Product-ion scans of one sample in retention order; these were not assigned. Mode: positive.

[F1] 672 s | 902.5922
275.130 9
303.125 15
331.109 11
332.180 9
349.127 38
350.137 11
367.139 14
377.196 9
388.175 17
406.185 12
421.194 12
786.513 9
842.579 12
843.577 15
845.539 11
899.599 44
900.592 42
902.600 100

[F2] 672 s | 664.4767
216.143 12
232.133 8
234.149 8
242.113 8
262.153 9
278.137 21
290.214 13
334.200 14
336.219 11
380.210 8
394.223 9
398.213 11
440.231 23
552.350 19
553.362 11
661.492 11
662.490 10
664.479 100

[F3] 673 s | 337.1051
224.127 6
293.173 6
303.309 3
318.170 3
319.303 4
334.315 4
335.174 5
335.260 6
335.330 48
337.105 100

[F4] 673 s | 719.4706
177.163 4
184.072 7
221.081 4
267.093 5
335.215 7
348.145 6
394.218 6
495.268 4
506.343 6
546.335 4
575.553 4
591.402 5
607.342 12
608.347 6
659.474 5
663.425 4
717.510 5
719.471 100

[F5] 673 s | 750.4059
179.111 2
184.076 4
227.205 2
254.246 2
361.276 2
586.534 1
654.320 2
693.348 6
694.349 2
695.347 1
709.380 100
710.384 40
711.380 43
711.479 2
712.383 19
713.387 2
747.501 5
748.506 3

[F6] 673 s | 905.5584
285.112 10
303.123 9
313.103 9
321.133 11
331.116 9
349.129 27
350.127 9
367.137 9
388.179 9
406.189 10
423.203 9
842.578 16
844.573 11
845.538 19
901.597 14
902.593 94
903.597 58
905.559 100

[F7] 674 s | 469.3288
199.031 5
320.216 5
329.181 11
449.426 6
467.326 6
467.369 7
467.800 3
469.329 100

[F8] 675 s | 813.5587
91.060 9
184.071 19
288.159 14
334.165 16
362.167 15
571.291 10
644.412 11
681.430 11
702.427 20
704.450 14
753.538 14
754.532 13
756.537 9
759.477 10
810.582 9
811.537 17
811.603 16
813.556 100

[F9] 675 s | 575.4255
130.161 9
199.110 8
217.194 7
237.097 7
237.142 5
295.186 42
296.185 5
465.280 5
469.333 7
533.380 12
573.167 5
573.325 6
573.581 6
575.428 100

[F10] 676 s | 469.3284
171.006 2
281.158 3
466.354 2
467.248 2
467.371 8
469.329 100

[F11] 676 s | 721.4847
184.074 9
193.086 8
195.098 7
203.069 13
221.080 15
239.098 7
256.140 9
267.087 27
285.097 19
348.145 8
477.213 7
533.282 7
549.348 7
607.340 12
610.351 8
661.466 12
719.469 63
721.482 100

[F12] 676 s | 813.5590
184.073 27
259.102 15
290.181 12
323.111 25
365.136 19
366.133 20
535.382 13
565.373 14
701.436 15
704.439 13
753.537 18
754.540 12
756.535 27
757.515 15
759.503 19
809.597 13
811.578 13
813.560 100

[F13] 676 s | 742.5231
168.075 11
184.074 21
207.108 9
219.130 8
235.063 8
305.117 8
387.123 8
500.261 16
518.274 15
519.278 11
603.558 7
607.970 8
630.386 28
631.394 9
738.546 7
739.538 15
740.504 9
742.522 100

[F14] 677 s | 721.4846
184.077 11
194.088 9
203.073 9
219.065 8
221.082 18
239.088 9
249.078 13
265.070 12
267.087 28
285.097 14
335.212 10
437.221 8
549.338 10
607.347 14
661.457 16
662.473 10
719.470 77
721.487 100

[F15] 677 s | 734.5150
110.110 7
139.098 7
144.080 7
215.813 8
323.174 7
409.183 12
453.253 9
492.330 18
561.339 8
621.370 7
622.387 20
673.468 10
730.543 9
731.478 8
731.520 8
732.408 8
732.555 8
734.519 100

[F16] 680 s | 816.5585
241.088 11
243.101 10
259.098 16
277.109 17
283.118 13
287.092 12
293.174 10
305.102 38
323.114 40
362.159 9
647.371 13
707.403 10
756.538 12
759.500 24
760.505 14
813.555 16
814.557 26
816.559 100

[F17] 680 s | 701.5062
375.189 6
376.172 5
431.278 3
432.254 3
459.318 12
460.316 6
478.254 3
482.277 3
487.316 4
489.308 3
505.330 4
589.382 19
590.383 7
698.490 7
698.984 11
699.485 8
699.992 4
701.508 100

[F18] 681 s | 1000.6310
217.086 4
324.199 5
334.181 5
370.206 5
387.205 5
416.204 5
444.204 13
445.214 4
463.211 4
555.566 4
881.600 5
940.621 5
941.631 11
942.623 6
943.621 5
997.677 11
998.674 4
1000.633 100

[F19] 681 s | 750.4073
693.350 3
694.352 1
695.352 1
709.383 100
710.385 41
711.382 49
712.382 19
713.385 3

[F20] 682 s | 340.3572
116.113 1
121.099 1
135.121 2
144.143 1
172.165 1
337.109 2
338.110 10
338.335 2
340.358 100

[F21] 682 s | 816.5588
243.102 7
259.097 15
265.109 7
277.109 19
283.117 10
287.092 10
305.102 12
316.159 9
323.112 28
362.161 13
379.179 10
647.376 9
699.479 7
756.537 16
757.537 10
759.500 16
814.547 21
816.560 100

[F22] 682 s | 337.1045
156.154 6
208.114 4
224.138 6
251.233 6
335.142 6
335.177 5
335.219 6
335.268 5
337.105 100

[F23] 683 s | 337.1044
116.107 3
163.152 5
240.155 5
291.010 5
335.182 8
335.248 4
335.281 4
335.318 8
337.105 100

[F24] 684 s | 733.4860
207.101 5
233.081 3
235.096 5
251.093 2
261.077 3
279.088 16
280.091 3
297.097 6
449.214 2
561.339 8
562.340 3
617.400 2
621.360 5
673.464 11
674.467 6
730.522 6
731.525 4
733.487 100

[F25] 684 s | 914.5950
354.172 5
360.173 6
372.184 10
378.191 7
382.166 5
400.175 8
401.180 7
418.186 15
419.190 5
744.457 6
798.504 4
854.572 14
855.580 10
856.586 7
857.598 4
911.609 6
911.661 5
914.594 100

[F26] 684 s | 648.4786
188.109 10
190.124 25
226.126 13
245.119 15
286.146 34
287.149 11
291.117 13
304.153 13
322.169 12
347.177 19
360.221 9
378.228 39
406.222 9
441.293 11
490.349 12
518.339 12
645.489 11
648.479 100

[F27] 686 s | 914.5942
314.175 5
326.172 4
332.187 7
354.170 8
358.163 4
360.184 6
372.176 11
378.192 4
382.164 4
400.176 8
418.188 12
854.570 11
855.579 7
856.589 10
857.588 6
911.622 6
912.628 4
914.595 100

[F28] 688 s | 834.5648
122.098 13
249.112 7
275.128 9
277.106 14
279.112 7
288.157 13
295.117 20
334.165 29
376.176 7
400.240 7
477.313 7
771.567 11
811.610 7
812.610 7
830.574 71
831.574 100
832.580 32
834.564 38

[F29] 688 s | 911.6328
314.174 18
315.176 20
332.186 27
354.175 29
360.181 31
372.179 21
378.190 40
387.231 20
400.178 29
418.187 65
477.321 23
572.388 37
742.441 21
854.573 44
855.579 36
856.587 51
909.622 31
911.632 100

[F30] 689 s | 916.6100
321.131 5
332.189 5
342.171 6
354.170 4
360.180 14
372.177 4
378.191 14
400.173 4
418.188 4
744.461 5
854.580 8
855.580 5
856.590 21
857.593 6
912.645 6
913.628 5
914.595 55
916.611 100

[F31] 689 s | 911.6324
314.174 21
332.181 27
342.163 20
354.173 20
360.180 32
378.193 36
379.194 21
388.238 23
418.185 45
477.316 22
572.392 23
742.447 27
796.581 33
854.572 20
855.568 22
856.591 72
909.624 71
911.637 100

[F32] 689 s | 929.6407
119.084 6
217.107 8
479.309 6
563.355 8
604.299 8
676.509 7
738.505 6
809.618 6
847.643 9
848.626 6
866.572 7
869.618 23
871.624 6
872.592 6
925.701 6
926.635 8
927.684 7
929.639 100

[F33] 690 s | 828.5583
277.107 6
295.119 8
304.151 4
306.171 4
328.154 6
330.172 4
334.167 14
374.162 12
656.412 6
658.424 6
716.435 5
718.448 5
768.540 14
769.539 8
770.552 10
771.558 5
826.601 4
828.561 100

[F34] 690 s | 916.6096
314.174 9
321.134 10
360.182 11
378.190 9
381.154 5
390.194 5
400.175 7
684.443 6
744.463 6
796.575 4
854.571 5
855.593 4
856.590 7
857.592 11
912.641 9
913.630 7
914.599 38
916.614 100

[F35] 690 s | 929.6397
122.103 9
203.149 5
219.151 5
349.178 11
350.173 7
367.189 7
433.240 6
434.305 5
461.308 11
479.315 6
500.380 5
758.497 6
847.643 8
869.627 20
870.623 19
871.630 10
872.575 5
929.642 100

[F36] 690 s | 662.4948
221.131 4
308.187 8
321.182 4
336.175 9
337.170 8
420.309 23
422.303 5
438.243 16
478.324 6
531.400 6
550.373 20
551.369 11
553.383 5
554.391 5
659.476 4
660.469 4
660.514 6
662.496 100

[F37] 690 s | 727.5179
184.072 13
233.081 33
251.091 18
261.075 18
279.089 61
280.094 15
294.135 100
295.140 22
297.101 19
353.161 24
391.279 43
477.322 36
651.487 26
673.471 17
685.439 25
724.641 15
725.512 16
727.520 67

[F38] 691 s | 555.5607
135.089 1
290.276 2
291.276 1
305.297 4
306.302 1
313.181 3
314.184 1
317.295 1
318.303 1
331.311 1
333.328 1
344.321 2
345.323 1
359.346 2
360.349 1
538.535 1
553.391 13
555.564 100

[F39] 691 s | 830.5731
277.110 9
288.161 5
295.119 13
306.172 5
316.153 6
334.167 20
352.176 4
374.163 7
656.416 4
657.413 4
658.425 8
718.453 4
768.542 11
769.543 5
770.557 14
771.561 6
828.564 75
830.577 100

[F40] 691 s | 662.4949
179.106 3
224.047 3
238.239 3
308.190 5
336.184 5
337.162 9
338.162 7
345.230 4
420.237 3
420.310 13
421.312 6
438.247 9
448.312 5
550.375 33
551.375 10
659.459 5
660.514 5
662.499 100

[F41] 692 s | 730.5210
215.073 16
233.083 33
237.079 15
239.091 23
251.094 16
261.076 20
279.088 92
294.138 14
297.099 24
391.284 41
392.282 16
561.339 17
673.467 18
674.471 14
727.511 12
728.013 13
728.510 17
730.525 100

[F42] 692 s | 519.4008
113.104 3
148.085 3
237.151 8
255.161 2
477.356 2
501.321 2
517.372 10
519.404 100

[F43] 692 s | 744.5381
184.076 6
207.139 7
234.147 5
251.094 10
262.148 6
290.139 5
308.157 8
309.146 4
502.272 5
518.272 4
521.298 4
630.398 10
632.412 23
633.419 11
686.477 4
709.382 43
742.523 29
744.541 100

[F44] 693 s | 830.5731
242.155 3
249.117 3
277.107 5
288.160 11
295.119 13
306.172 7
316.154 5
334.165 18
352.176 5
598.409 4
658.431 7
710.533 3
768.539 6
769.541 4
770.553 16
771.560 7
828.559 29
830.576 100

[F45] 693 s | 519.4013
237.146 14
477.360 6
516.535 7
517.377 44
519.404 100

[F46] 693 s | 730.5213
161.100 8
187.073 10
233.080 9
237.076 12
239.092 23
261.080 9
279.087 20
294.132 29
391.282 41
392.285 14
417.296 15
477.314 33
478.320 12
673.458 15
727.514 32
728.008 15
728.515 9
730.524 100

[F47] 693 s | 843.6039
217.105 6
218.120 5
323.161 18
351.110 7
435.281 6
515.349 6
671.444 14
672.455 6
731.487 6
761.614 6
762.594 6
783.589 38
784.585 19
785.592 11
840.643 8
841.587 6
841.651 6
843.604 100

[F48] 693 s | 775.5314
55.960 5
150.110 4
177.092 5
184.077 7
275.208 4
288.090 5
290.190 5
500.384 6
551.294 6
552.296 4
663.403 16
664.405 5
665.397 6
773.556 6
773.591 7
773.783 5
774.028 4
775.534 100

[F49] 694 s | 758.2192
147.067 18
149.044 18
221.085 28
239.099 19
281.051 21
285.006 18
299.062 47
300.062 16
341.019 25
344.975 20
359.029 27
360.030 19
415.041 17
503.105 26
505.102 28
647.453 23
756.548 17
758.222 100

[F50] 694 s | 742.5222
205.086 17
223.098 7
233.083 13
251.092 59
269.102 14
308.148 7
381.225 5
463.232 5
518.270 5
520.290 5
572.389 7
575.357 15
630.397 20
631.398 9
632.411 15
635.375 11
687.480 20
742.522 100

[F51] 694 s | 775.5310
150.127 7
184.072 14
421.146 5
532.436 4
533.269 4
534.277 4
551.278 7
551.366 5
553.402 4
647.451 4
663.406 16
664.415 8
771.557 5
772.514 7
772.609 6
773.514 4
773.594 10
775.532 100

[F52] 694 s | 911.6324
314.174 9
316.229 8
358.168 12
378.184 9
387.227 8
397.204 9
415.219 20
416.215 8
418.190 8
477.321 37
478.316 8
572.393 21
747.492 14
847.634 8
854.569 11
908.708 8
909.677 11
911.629 100

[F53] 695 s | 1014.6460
126.161 9
182.070 9
307.195 12
375.186 12
380.177 17
388.198 13
398.193 18
416.207 32
417.207 19
434.211 12
459.228 7
649.418 9
954.621 10
955.643 13
956.647 9
1010.699 11
1011.673 13
1014.653 100

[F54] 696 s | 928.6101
298.182 3
326.176 7
327.177 3
344.187 7
345.189 3
354.168 4
372.181 9
390.191 16
391.195 5
408.198 3
756.451 4
808.566 4
868.586 9
869.598 8
870.624 3
925.658 4
926.661 5
928.611 100

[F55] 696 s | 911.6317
287.155 11
341.225 14
369.219 11
387.229 24
388.239 18
415.229 38
415.273 10
416.231 10
451.240 10
477.321 15
478.319 12
572.388 19
573.407 12
747.501 20
852.598 11
855.588 10
909.637 17
911.636 100

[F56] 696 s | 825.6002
260.163 18
286.142 20
288.162 44
306.172 20
316.156 25
332.145 18
334.167 38
374.165 26
477.316 41
478.319 27
486.354 22
656.412 17
658.426 29
659.434 17
718.451 22
768.536 41
770.556 70
825.595 100

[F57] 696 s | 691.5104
215.158 7
279.127 11
378.257 8
384.873 8
409.269 11
411.266 8
418.248 5
521.406 6
559.346 6
563.409 8
579.348 5
580.403 5
650.472 12
688.468 9
689.447 8
689.507 27
689.586 6
691.512 100

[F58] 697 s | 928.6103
280.171 2
298.180 3
308.167 3
326.175 5
327.178 4
344.189 9
354.171 3
372.182 11
373.194 3
390.192 13
757.479 3
808.560 3
816.483 3
868.586 12
869.593 7
870.602 4
925.653 3
928.614 100

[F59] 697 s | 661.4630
269.103 16
291.192 5
308.150 7
316.152 5
326.155 7
381.227 7
396.208 6
477.325 9
489.322 7
495.264 7
507.330 7
549.347 14
550.341 5
607.391 7
658.502 6
658.619 6
659.493 5
661.466 100

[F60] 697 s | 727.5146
205.087 13
222.105 9
222.157 10
233.083 13
250.146 16
251.093 60
252.093 17
269.103 100
270.106 17
293.172 24
294.134 26
381.226 37
382.227 12
512.354 10
553.377 10
666.523 22
725.642 11
727.520 51

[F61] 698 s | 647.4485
149.061 3
193.050 3
195.063 3
211.061 10
213.077 14
305.172 3
363.178 3
391.286 4
423.201 11
475.303 5
477.319 5
535.324 20
536.329 7
537.337 4
589.447 5
590.443 3
644.490 4
647.452 100

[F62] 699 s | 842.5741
122.096 11
217.104 9
272.168 6
287.092 6
300.164 11
346.166 31
347.163 5
348.175 7
364.175 5
390.199 5
610.409 7
670.433 6
722.522 5
780.598 5
782.559 12
839.611 10
840.612 8
842.576 100

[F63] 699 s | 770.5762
159.135 17
184.074 38
189.098 25
233.082 25
263.091 22
290.071 17
325.090 30
452.327 20
532.432 19
623.420 24
624.417 25
645.399 39
663.409 60
712.510 22
715.517 22
726.550 26
768.611 27
770.579 100

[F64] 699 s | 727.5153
159.080 12
194.129 20
205.084 25
208.134 18
228.088 12
233.081 38
250.146 52
251.092 31
252.094 14
269.102 100
270.107 24
293.174 43
294.135 17
312.150 13
381.227 24
686.422 14
725.564 12
727.515 43

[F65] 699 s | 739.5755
205.091 18
223.099 17
244.136 22
251.092 61
262.147 25
269.103 100
272.133 17
290.141 30
305.172 25
308.150 79
381.227 39
460.270 20
520.291 19
572.394 58
630.397 20
632.412 31
682.501 19
684.516 73

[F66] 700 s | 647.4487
165.056 3
193.052 4
211.061 10
311.072 2
363.177 6
364.182 2
423.196 7
424.205 3
447.302 2
475.301 7
476.308 4
477.314 2
535.323 10
536.326 5
587.428 3
589.435 2
645.488 2
647.450 100

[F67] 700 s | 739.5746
216.137 23
244.134 34
251.092 46
262.146 28
269.104 43
280.157 45
306.136 43
308.149 100
381.229 25
460.270 24
570.378 44
572.391 54
575.427 27
630.401 33
631.399 23
632.416 45
682.497 33
684.515 92

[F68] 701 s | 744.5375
205.087 6
233.084 7
251.093 38
252.095 4
262.145 5
269.103 10
290.140 5
308.151 8
572.392 10
575.356 5
630.398 4
632.412 13
633.416 4
684.518 18
685.519 7
687.479 8
742.523 13
744.539 100

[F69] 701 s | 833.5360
159.113 8
213.090 8
249.114 22
259.098 17
270.148 8
277.108 50
282.149 8
295.119 58
300.155 9
334.164 16
346.164 24
364.177 12
710.521 8
771.557 8
829.589 22
830.580 60
831.581 38
833.538 100

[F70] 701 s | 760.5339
184.073 12
272.173 6
300.066 7
320.110 8
346.156 6
364.174 16
436.272 7
515.383 8
535.306 7
548.391 14
645.439 11
647.441 15
648.410 14
757.561 23
758.224 8
758.567 16
758.642 8
760.532 100

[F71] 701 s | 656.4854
107.081 20
151.081 29
179.072 21
197.081 22
225.078 89
306.240 18
377.190 18
405.304 19
432.237 19
467.336 29
477.322 24
489.316 35
544.358 24
545.370 17
546.374 19
549.343 66
601.440 22
656.489 100

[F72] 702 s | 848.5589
123.091 14
246.121 12
256.136 11
274.157 11
282.149 11
283.154 11
309.132 26
318.172 15
338.158 11
347.168 12
732.456 11
784.559 15
787.536 15
843.575 13
844.582 100
845.585 68
846.571 31
848.559 67

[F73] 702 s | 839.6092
254.154 13
272.162 12
282.149 16
300.159 35
301.162 10
318.170 38
328.155 28
346.166 100
347.168 22
364.176 25
558.300 11
610.407 8
670.430 20
671.432 10
722.531 11
730.448 15
782.552 58
783.557 23

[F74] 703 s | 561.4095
282.282 11
337.168 16
338.159 7
449.286 16
558.384 6
558.569 26
558.858 5
559.389 5
559.435 12
559.570 8
561.409 100

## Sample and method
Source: Tunicata
Mass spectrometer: Bruker Maxis qTOF
Preparation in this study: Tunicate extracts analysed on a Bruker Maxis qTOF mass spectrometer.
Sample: material: tunicate extract; setting: South Africa marine collection; method: Bruker Maxis qTOF
Data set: South African Tunicate Collection
